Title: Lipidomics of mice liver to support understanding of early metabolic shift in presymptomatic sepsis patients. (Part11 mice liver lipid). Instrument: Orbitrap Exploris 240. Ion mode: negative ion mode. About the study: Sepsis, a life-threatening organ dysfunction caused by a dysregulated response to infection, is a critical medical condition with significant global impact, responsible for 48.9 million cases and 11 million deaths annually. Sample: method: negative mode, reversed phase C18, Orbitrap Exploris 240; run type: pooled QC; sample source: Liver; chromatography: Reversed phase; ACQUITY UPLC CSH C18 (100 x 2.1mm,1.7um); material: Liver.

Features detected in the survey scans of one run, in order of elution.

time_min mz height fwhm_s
12.04 893.155 5.0e5 11
12.04 1081.187 4.9e5 12
12.04 1099.169 2.5e5 10
12.04 1102.087 2.1e5 10
12.04 1091.064 1.8e5 12
12.04 1137.067 1.8e5 11
12.04 1090.060 1.4e5 10
12.05 965.195 6.0e5 14
12.05 1079.188 4.9e5 12
12.05 1100.088 1.7e5 11
12.05 803.104 1.5e5 12
12.07 1138.064 2.3e5 12
12.08 1128.170 7.3e5 11
12.08 1024.179 2.2e5 12
12.08 875.145 2.0e5 13
12.09 806.592 2.4e5 13
12.09 1136.066 1.7e5 13
12.12 953.122 2.1e5 15
12.14 1051.186 1.5e5 15
12.15 1026.163 1.3e6 14
12.19 1025.162 1.3e6 15
12.19 1028.158 7.4e5 11
12.22 1153.187 1.6e5 11
12.24 1161.219 1.6e5 13
12.25 1231.190 2.6e5 13
12.25 1116.212 2.0e5 11
12.25 1115.212 1.7e5 13
12.31 205.840 2.3e5 90
12.47 1027.160 9.5e5 11
12.47 1058.159 2.6e5 12
12.47 1050.122 2.5e5 15
12.48 1025.161 9.4e5 13
12.48 1007.235 5.6e5 12
12.48 855.659 3.9e5 13
12.48 1085.213 2.2e5 11
12.49 1049.278 2.0e5 12
12.49 962.564 1.7e5 16
12.49 963.269 1.5e5 9
12.49 1067.128 1.4e5 16
12.49 1061.145 1.4e5 8
12.51 1046.125 1.4e6 14
12.51 1044.126 1.1e6 14
12.51 1054.157 7.2e5 13
12.51 1036.096 6.9e5 15
12.51 1038.093 4.4e5 15
12.51 1034.097 4.3e5 15
12.51 1064.190 2.0e5 11
12.52 1026.162 9.1e5 12
12.52 1028.159 5.4e5 11
12.52 900.594 3.3e5 14
12.52 1041.228 1.9e5 13
12.52 1139.154 1.7e5 13
12.52 1062.140 1.6e5 11
12.53 1141.136 3.2e5 14
12.53 1063.137 2.2e5 11
12.53 756.554 1.4e5 13
12.57 1037.096 4.9e5 14
12.57 1059.098 2.3e5 7
12.57 1068.133 1.8e5 13
12.57 1066.190 1.8e5 3
12.62 1051.173 2.4e5 9
12.65 1053.169 2.4e5 14
12.65 434.872 1.7e5 137
12.66 372.901 2.7e5 157
12.69 1029.192 7.7e5 12
12.69 894.156 5.9e5 16
12.69 502.859 2.0e5 123
12.70 1024.178 4.4e5 13
12.71 1086.163 3.1e5 10
12.72 794.570 3.5e5 12
12.75 1092.058 1.1e6 10
12.75 1100.089 9.0e5 9
12.75 1090.060 7.8e5 9
12.75 207.837 2.6e5 16
12.75 249.978 2.5e5 3
12.75 1110.118 2.2e5 5
12.75 215.868 2.2e5 3
12.75 1112.120 1.8e5 3
12.75 1115.064 1.6e5 10
12.75 225.897 1.6e5 3
12.75 255.822 1.5e5 22
12.75 1114.065 1.4e5 8
12.79 570.847 1.9e5 129
12.83 882.622 1.9e5 18
12.84 610.541 2.4e5 12
12.98 1100.089 6.8e5 9
12.98 1103.087 5.9e5 9
12.98 1110.120 2.1e5 11
13.00 1057.091 2.8e5 8
13.00 1055.090 2.4e5 10
13.01 1112.117 1.9e5 9
13.02 1084.162 1.3e6 10
13.02 1162.052 1.8e5 9
13.02 1037.195 1.8e5 8
13.03 1024.178 3.9e5 11
13.03 1127.171 2.5e5 10
13.03 1152.018 2.0e5 7
13.03 1160.054 1.6e5 8
13.04 1029.192 1.4e6 9
13.04 1055.166 1.8e5 10
13.04 1053.166 1.6e5 11
13.05 1143.138 7.5e5 8
13.05 879.143 5.6e5 7
13.06 1061.139 8.3e5 8
13.06 1064.137 7.4e5 18
13.06 1088.151 4.7e5 9
13.06 1091.156 2.4e5 8
13.06 1128.171 2.0e5 14
13.06 368.889 1.6e5 7
13.08 1156.186 2.9e5 7
13.08 311.169 2.8e5 12
13.09 754.338 3.3e5 6
13.09 752.341 2.8e5 6
13.09 494.245 1.8e5 7
13.09 762.368 1.6e5 4
13.10 1231.200 6.5e5 6
13.10 681.511 4.6e5 5
13.10 753.474 3.6e5 5
13.10 1097.209 2.2e5 5
13.10 576.863 1.8e5 126
13.10 607.328 1.7e5 6
13.10 1352.131 1.5e5 4
13.10 297.153 1.5e5 9
13.10 1121.205 1.4e5 5
13.11 1229.205 5.2e5 6
13.11 1180.205 4.1e5 5
13.11 1151.188 3.6e5 6
13.11 917.185 2.5e5 3
13.11 1145.092 2.2e5 3
13.11 1192.103 2.0e5 4
13.12 1291.170 3.9e5 5
13.12 1350.139 1.8e5 4
13.14 1180.123 9.2e5 8
13.14 1189.157 8.1e5 2
13.14 596.121 4.8e5 3
13.14 683.172 4.7e5 4
13.14 1239.144 4.3e5 4
13.15 304.914 1.1e6 170
13.15 953.124 8.8e5 7
13.15 1236.146 6.5e5 6
13.15 440.889 6.2e5 46
13.17 203.074 1.4e6 5
13.17 877.211 1.3e6 3
13.17 1113.249 1.3e6 5
13.17 201.071 9.8e5 5
13.17 1219.216 9.2e5 5
13.17 1112.248 8.2e5 5
13.17 803.196 7.9e5 5
13.17 227.496 7.2e5 5
13.17 983.115 6.8e5 5
13.17 1027.235 6.6e5 5
13.17 1199.180 4.3e5 7
13.18 954.123 1.2e6 5
13.18 1135.250 1.1e6 4
13.18 1133.250 8.9e5 5
13.18 1213.154 8.8e5 19
13.18 1201.150 7.1e5 4
13.18 1238.144 5.9e5 9
13.18 1235.146 5.0e5 12
13.18 288.936 3.9e5 146
13.20 858.623 1.3e6 6
13.20 981.117 8.6e5 5
13.20 921.151 7.9e5 3
13.20 1213.247 5.2e5 7
13.21 744.555 1.4e6 6
13.21 923.149 7.0e5 3
13.22 1182.124 6.0e5 4
13.23 1190.159 9.0e5 9
13.23 1188.159 7.5e5 5
13.23 1222.186 6.0e5 7
13.23 593.122 2.6e5 7
13.24 1185.734 4.8e5 3
13.24 440.889 4.5e5 20
13.24 662.572 2.9e5 3
13.25 843.660 7.9e5 5
13.26 1088.128 1.2e6 12
13.26 1290.171 8.6e5 11
13.26 1216.153 3.5e5 14
13.26 377.272 2.4e5 13
13.26 1184.126 2.3e5 7
13.27 1223.184 6.9e5 7
13.27 820.586 3.5e5 4
13.27 1057.225 2.7e5 5
13.27 1349.259 1.4e5 5
13.28 817.644 7.4e5 5
13.28 1221.185 5.8e5 6
13.28 1211.156 5.8e5 14
13.28 862.557 3.5e5 5
13.28 1058.225 3.4e5 4
13.28 1078.183 1.6e5 5
13.28 930.545 1.6e5 4
13.29 1024.178 7.6e5 3
13.29 1031.189 6.8e5 4
13.29 949.163 5.6e5 7
13.29 972.190 5.4e5 3
13.29 1033.187 4.5e5 4
13.29 951.161 4.2e5 7
13.29 1294.160 3.7e5 10
13.29 1039.209 3.5e5 6
13.29 1071.099 1.6e5 7
13.29 1226.185 1.4e5 3
13.29 339.199 1.4e5 5
13.29 570.846 1.4e5 5
13.30 1214.154 6.0e5 20
13.30 1273.242 2.3e5 4
13.31 1289.170 6.8e5 14
13.31 221.025 4.1e5 21
13.31 1219.130 1.8e5 7
13.33 493.242 3.9e5 14
13.33 256.955 3.5e5 9
13.34 206.973 1.4e6 21
13.34 1095.220 2.1e5 3
13.34 341.049 2.0e5 13
13.34 607.328 1.9e5 3
13.34 1148.095 1.4e5 7
13.36 1181.201 5.5e5 6
13.36 818.159 1.6e5 4
13.37 770.570 6.3e5 5
13.37 1293.161 5.6e5 15
13.37 1212.157 5.6e5 14
13.37 1122.207 3.3e5 6
13.37 846.622 2.0e5 3
13.37 966.130 1.8e5 6
13.37 609.558 1.6e5 9
13.38 1232.197 1.2e6 14
13.38 1084.149 1.2e6 5
13.38 1174.193 5.7e5 11
13.38 1236.155 4.7e5 16
13.38 1165.216 4.1e5 5
13.38 1239.165 4.1e5 14
13.38 1067.133 3.8e5 5
13.38 1014.095 1.9e5 6
13.38 1163.138 1.8e5 5
13.38 235.926 1.7e5 17
13.38 1104.149 1.6e5 8
13.38 998.076 1.5e5 7
13.38 294.885 1.5e5 12
13.39 953.123 7.0e5 6
13.39 1156.185 6.8e5 19
13.39 778.575 4.5e5 4
13.39 1182.201 4.2e5 11
13.39 1018.197 2.9e5 5
13.39 1115.139 2.4e5 6
13.39 1147.095 1.8e5 11
13.39 1161.143 1.6e5 12
13.40 802.575 6.8e5 4
13.40 1160.056 4.9e5 4
13.40 1278.194 1.6e5 6
13.40 297.153 1.5e5 8
13.41 1132.139 2.4e5 11
13.41 1152.025 2.3e5 5
13.41 227.492 1.8e5 6
13.42 743.139 8.1e5 4
13.42 1019.222 7.3e5 3
13.42 1235.167 4.3e5 10
13.42 745.137 3.6e5 5
13.42 941.204 3.1e5 3
13.42 1251.192 2.1e5 3
13.42 1295.151 1.6e5 3
13.43 997.259 4.9e5 3
13.43 995.260 4.4e5 3
13.46 249.978 1.9e5 7
13.48 1100.092 7.1e5 5
13.48 1185.178 6.8e5 3
13.48 1092.058 5.7e5 4
13.48 1090.060 4.0e5 5
13.48 368.889 2.8e5 15
13.48 1055.165 2.5e5 5
13.48 306.919 1.7e5 19
13.48 238.932 1.4e5 8
13.49 1151.189 1.4e6 5
13.49 1033.184 1.4e6 4
13.49 896.154 1.2e6 3
13.49 1037.194 9.6e5 4
13.49 1103.168 4.9e5 4
13.49 1125.178 4.6e5 5
13.49 1053.167 3.3e5 3
13.49 1111.119 3.1e5 8
13.49 935.203 2.3e5 4
13.49 343.994 1.4e5 5
13.50 1002.104 2.2e5 3
13.50 384.935 1.5e5 6
13.51 1217.145 2.9e5 21
13.52 1381.219 2.6e5 3
13.53 964.211 1.2e6 3
13.53 833.189 6.6e5 3
13.53 747.136 2.6e5 3
13.54 1279.100 7.0e5 3
13.54 1265.230 4.9e5 5
13.54 1268.228 4.9e5 5
13.54 1277.100 4.2e5 5
13.54 639.128 3.1e5 3
13.54 1429.119 1.9e5 3
13.55 514.893 3.1e5 13
13.55 316.948 2.8e5 14
13.55 491.359 2.4e5 20
13.56 921.149 1.1e6 3
13.56 1034.183 8.0e5 3
13.56 949.162 7.5e5 3
13.57 935.111 7.5e5 8
13.57 1181.189 6.0e5 10
13.57 937.109 4.8e5 3
13.59 1071.167 1.1e6 5
13.59 993.649 9.6e5 6
13.59 1223.182 5.7e5 5
13.60 203.074 1.2e6 5
13.60 847.645 7.1e5 5
13.60 1209.268 6.6e5 3
13.60 227.493 5.9e5 6
13.60 567.089 4.7e5 6
13.61 877.215 1.4e6 4
13.61 299.044 1.4e6 3
13.61 878.215 1.3e6 3
13.61 1175.109 1.1e6 3
13.61 201.071 9.6e5 5
13.61 1160.163 7.4e5 5
13.61 1187.268 7.3e5 3
13.61 1251.194 7.2e5 5
13.61 1325.197 4.6e5 34
13.61 1186.270 4.0e5 4
13.62 1158.171 7.4e5 6
13.62 1133.133 5.4e5 6
13.62 1131.134 4.2e5 6
13.63 862.185 1.2e6 3
13.63 861.183 1.1e6 3
13.63 594.123 8.9e5 3
13.63 595.121 6.4e5 4
13.63 1009.130 4.1e5 8
13.63 227.497 3.2e5 6
13.64 1097.201 1.3e6 5
13.64 1289.172 6.3e5 7
13.64 1272.205 4.8e5 3
13.64 937.109 4.8e5 3
13.64 1097.594 4.1e5 2
13.64 790.147 3.3e5 2
13.65 1213.156 4.2e5 6
13.65 1262.178 3.4e5 5
13.65 1275.204 3.1e5 5
13.66 1264.176 5.2e5 5
13.66 860.638 4.0e5 5
13.66 1227.225 3.3e5 5
13.66 1183.198 3.0e5 4
13.66 1186.183 2.7e5 3
13.66 1003.171 1.5e5 5
13.67 1159.238 1.2e6 4
13.67 1292.169 4.1e5 6
13.67 1239.164 2.5e5 3
13.68 1379.222 2.3e5 14
13.68 1413.156 1.6e5 5
13.68 1386.167 1.5e5 5
13.69 221.025 3.7e5 17
13.69 1216.154 1.8e5 6
13.69 780.590 1.6e5 3
13.69 1327.103 1.5e5 4
13.69 249.978 1.5e5 14
13.69 1433.123 1.4e5 12
13.71 683.528 3.3e5 4
13.71 210.950 2.7e5 14
13.72 256.955 3.1e5 7
13.72 299.002 2.0e5 13
13.72 1387.166 1.6e5 6
13.73 1065.223 8.5e5 3
13.73 1205.061 4.9e5 4
13.73 493.242 2.4e5 14
13.74 1251.067 2.8e5 4
13.74 1295.109 2.7e5 7
13.74 1305.210 2.4e5 14
13.74 1254.068 2.3e5 3
13.74 238.932 1.6e5 13
13.74 1084.148 1.6e5 4
13.74 1439.075 1.4e5 3
13.75 1427.118 4.3e5 12
13.75 1339.066 4.2e5 5
13.75 1087.217 2.8e5 4
13.75 1086.218 2.3e5 5
13.75 1432.119 2.3e5 12
13.75 1337.069 2.0e5 6
13.75 1085.216 1.9e5 3
13.75 833.189 1.5e5 4
13.76 964.211 8.2e5 5
13.76 861.184 8.0e5 5
13.76 521.082 6.9e5 5
13.76 1174.196 5.9e5 5
13.76 977.231 5.7e5 5
13.76 1430.118 5.5e5 13
13.76 661.109 4.7e5 5
13.76 1073.167 3.9e5 5
13.76 662.111 3.8e5 3
13.76 1338.067 3.0e5 6
13.76 1026.251 1.8e5 4
13.76 300.902 1.7e5 14
13.76 294.953 1.6e5 13
13.76 436.877 1.5e5 14
13.76 572.852 1.4e5 8
13.77 1156.186 8.5e5 6
13.77 1192.099 3.7e5 8
13.77 1185.183 2.4e5 6
13.77 709.544 1.6e5 3
13.77 1050.152 1.5e5 3
13.78 877.125 4.6e5 3
